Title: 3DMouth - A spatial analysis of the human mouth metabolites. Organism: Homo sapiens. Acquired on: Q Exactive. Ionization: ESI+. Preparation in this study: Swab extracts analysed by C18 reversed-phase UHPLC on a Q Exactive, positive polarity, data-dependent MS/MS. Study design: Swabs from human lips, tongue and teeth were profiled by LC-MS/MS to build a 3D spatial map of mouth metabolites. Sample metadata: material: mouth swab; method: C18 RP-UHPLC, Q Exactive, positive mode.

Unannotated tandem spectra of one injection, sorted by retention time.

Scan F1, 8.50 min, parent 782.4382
89.0602; 8
91.0578; 5
103.0757; 100
104.0790; 5
147.0470; 11
147.1014; 29
225.0426; 28
226.0430; 5
237.0787; 6
782.4375; 8

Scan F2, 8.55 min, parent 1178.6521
89.0601; 5
95.0173; 4
103.0756; 100
104.0789; 5
147.0470; 6
147.1013; 28
181.0709; 5
207.0864; 5
237.0788; 5
299.0610; 11

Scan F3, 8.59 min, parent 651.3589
89.0601; 4
91.0578; 5
103.0756; 100
104.0789; 8
147.1014; 23
207.0865; 6
225.0425; 16
226.0430; 5
237.0789; 10
238.0795; 4

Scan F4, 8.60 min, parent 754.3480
91.0577; 46
103.0756; 51
147.1013; 14
285.0091; 47
286.0092; 12
303.0195; 8
355.0692; 100
356.0697; 38
357.0675; 11
373.0798; 14

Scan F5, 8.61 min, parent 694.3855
89.0601; 5
103.0757; 100
104.0789; 5
147.0471; 8
147.1014; 29
225.0425; 27
226.0431; 5
237.0788; 11
255.0894; 5
694.3851; 7

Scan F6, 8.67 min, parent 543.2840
103.0757; 100
104.0789; 5
147.0471; 5
147.1014; 13
223.0633; 5
225.0427; 9
237.0791; 30
238.0794; 8
249.0791; 7
255.0894; 5

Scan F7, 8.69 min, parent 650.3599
91.0578; 5
103.0757; 100
104.0790; 5
147.1015; 26
181.0710; 5
207.0866; 6
225.0426; 23
237.0789; 13
255.0894; 6
281.1053; 5

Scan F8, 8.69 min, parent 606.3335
91.0578; 4
103.0757; 100
104.0789; 4
147.1014; 33
181.0709; 6
207.0865; 11
225.0426; 17
237.0789; 15
255.0894; 7
281.1053; 6

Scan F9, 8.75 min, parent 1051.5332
87.0454; 1
89.0602; 3
95.0164; 2
103.0757; 33
104.0790; 2
133.0875; 1
147.0472; 2
147.1015; 7
225.0440; 2
1051.5320; 100

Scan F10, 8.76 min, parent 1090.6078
89.0611; 5
103.0757; 100
104.0791; 5
147.1014; 25
167.0552; 4
181.0735; 4
225.0431; 4
237.0788; 4
299.0614; 15
300.0616; 4

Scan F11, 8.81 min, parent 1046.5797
89.0602; 4
103.0757; 100
104.0791; 5
147.0472; 4
147.1015; 23
181.0709; 5
225.0427; 4
237.0791; 4
299.0615; 15
300.0620; 4

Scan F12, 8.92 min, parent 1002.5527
89.0611; 7
95.0173; 4
103.0757; 100
104.0790; 5
133.0860; 4
147.0471; 5
147.1015; 22
167.0554; 3
225.0428; 4
299.0613; 12

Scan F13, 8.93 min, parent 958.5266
89.0601; 5
103.0756; 100
104.0790; 5
147.0470; 4
147.1014; 22
167.0551; 4
181.0709; 4
225.0425; 4
237.0787; 4
299.0612; 13

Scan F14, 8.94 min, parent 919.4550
89.0601; 5
91.0577; 2
95.0163; 4
103.0756; 59
104.0790; 3
133.0860; 3
147.0470; 5
147.1013; 14
225.0425; 4
919.4535; 100

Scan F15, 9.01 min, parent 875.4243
87.0446; 4
89.0602; 12
95.0163; 6
103.0757; 100
104.0789; 5
133.0858; 7
147.0471; 7
147.1015; 25
225.0424; 5
875.4279; 96

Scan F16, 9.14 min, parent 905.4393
87.0445; 1
89.0601; 3
95.0162; 2
103.0756; 32
104.0789; 2
133.0859; 2
147.0471; 2
147.1014; 8
623.3622; 3
905.4388; 100

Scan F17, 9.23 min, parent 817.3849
89.0601; 3
95.0163; 2
103.0756; 27
104.0790; 2
133.0859; 2
147.0471; 2
147.1014; 6
225.0425; 1
535.3074; 3
817.3865; 100

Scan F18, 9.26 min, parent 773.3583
89.0601; 2
91.0578; 1
95.0162; 2
103.0756; 25
104.0790; 2
133.0857; 2
147.0470; 2
147.1014; 5
491.2812; 3
773.3596; 100

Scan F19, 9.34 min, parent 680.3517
103.0756; 100
104.0789; 5
147.1014; 32
167.0552; 11
181.0708; 5
207.0864; 8
225.0425; 5
237.0789; 10
299.0611; 11
311.0970; 7

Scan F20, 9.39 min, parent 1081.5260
89.0601; 3
95.0173; 2
103.0757; 36
104.0791; 2
133.0875; 2
147.0469; 2
147.1014; 9
255.2314; 3
309.2784; 2
1081.5247; 100

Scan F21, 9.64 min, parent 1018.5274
89.0602; 12
91.0578; 7
103.0757; 100
133.0859; 7
147.0470; 8
147.1014; 27
167.0552; 8
239.0947; 19
299.0612; 10
1018.5281; 5

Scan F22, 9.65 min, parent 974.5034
89.0602; 9
91.0578; 7
103.0756; 100
104.0790; 5
133.0858; 5
147.0470; 9
147.1014; 27
167.0553; 10
239.0947; 19
299.0613; 11

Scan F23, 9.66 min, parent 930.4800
89.0602; 7
91.0578; 6
95.0163; 5
103.0757; 100
147.0471; 9
147.1014; 24
167.0553; 8
239.0946; 15
299.0612; 11
930.4739; 4

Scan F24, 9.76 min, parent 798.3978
91.0578; 5
103.0757; 100
104.0790; 5
147.1015; 24
167.0553; 6
207.0864; 4
225.0425; 4
237.0789; 7
239.0948; 11
299.0613; 9

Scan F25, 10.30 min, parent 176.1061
82.0531; 31
93.0452; 9
94.0530; 14
95.0608; 22
134.0713; 52
135.0667; 13
135.0790; 100
136.0741; 11
136.0861; 16
176.1054; 68

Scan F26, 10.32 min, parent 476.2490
111.0452; 8
155.0701; 97
156.0753; 5
173.0810; 29
200.2371; 100
201.2442; 23
217.1102; 19
389.1870; 6
433.2062; 92
434.2111; 26

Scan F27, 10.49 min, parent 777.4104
87.0455; 4
89.0602; 10
91.0578; 7
95.0163; 7
103.0757; 100
104.0791; 5
133.0876; 6
147.0472; 6
147.1016; 19
225.0460; 5

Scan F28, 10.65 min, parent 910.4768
89.0603; 12
91.0587; 6
95.0163; 9
103.0757; 100
104.0803; 6
133.0859; 6
147.0490; 9
147.1014; 21
225.0427; 6
299.0665; 6

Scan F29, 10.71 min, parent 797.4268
89.0601; 11
91.0588; 6
95.0163; 5
103.0757; 100
133.0859; 6
147.0490; 6
147.1014; 20
225.0427; 5
299.0626; 5
309.2782; 5

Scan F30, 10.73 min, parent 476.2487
111.0452; 4
155.0702; 84
173.0835; 21
200.2198; 8
200.2403; 100
201.2410; 23
217.1101; 13
389.1833; 8
433.2066; 59
434.2109; 21

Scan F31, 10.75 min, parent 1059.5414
87.0452; 4
89.0602; 10
95.0173; 6
103.0757; 100
104.0801; 6
133.0874; 5
147.0492; 5
147.1017; 17
225.0460; 4
447.3561; 4

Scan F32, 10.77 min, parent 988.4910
89.0612; 10
95.0169; 3
103.0757; 100
104.0800; 3
133.0872; 5
147.0486; 3
147.1016; 16
225.0457; 3
319.1762; 3
988.4955; 13

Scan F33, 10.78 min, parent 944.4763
89.0611; 9
90.9777; 6
95.0170; 4
103.0757; 100
133.0872; 3
147.1018; 17
226.9551; 9
407.2312; 3
437.1922; 3
944.4637; 31

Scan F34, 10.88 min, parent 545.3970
116.1450; 2
200.2117; 3
200.2371; 100
201.2407; 14
270.3151; 25
271.3190; 6

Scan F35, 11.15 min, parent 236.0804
155.0723; 46
163.0276; 21
169.9331; 18
183.9147; 16
201.9223; 26
203.9384; 24
213.9223; 100
214.0855; 17
231.9330; 19
236.0803; 72

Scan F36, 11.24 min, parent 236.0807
155.0702; 23
163.0277; 9
169.9327; 12
183.9121; 16
201.9225; 23
203.9382; 24
213.9223; 100
219.9332; 12
231.9327; 17
236.0802; 28

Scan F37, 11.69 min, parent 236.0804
155.0701; 18
169.9328; 17
173.0809; 9
183.9121; 18
201.9226; 26
203.9382; 28
213.9224; 100
219.9333; 11
231.9329; 19
236.0799; 22

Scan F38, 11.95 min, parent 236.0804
155.0701; 21
169.9325; 17
173.0807; 14
183.9120; 17
201.9225; 26
203.9381; 28
213.9223; 100
219.9370; 10
231.9333; 20
236.0802; 27
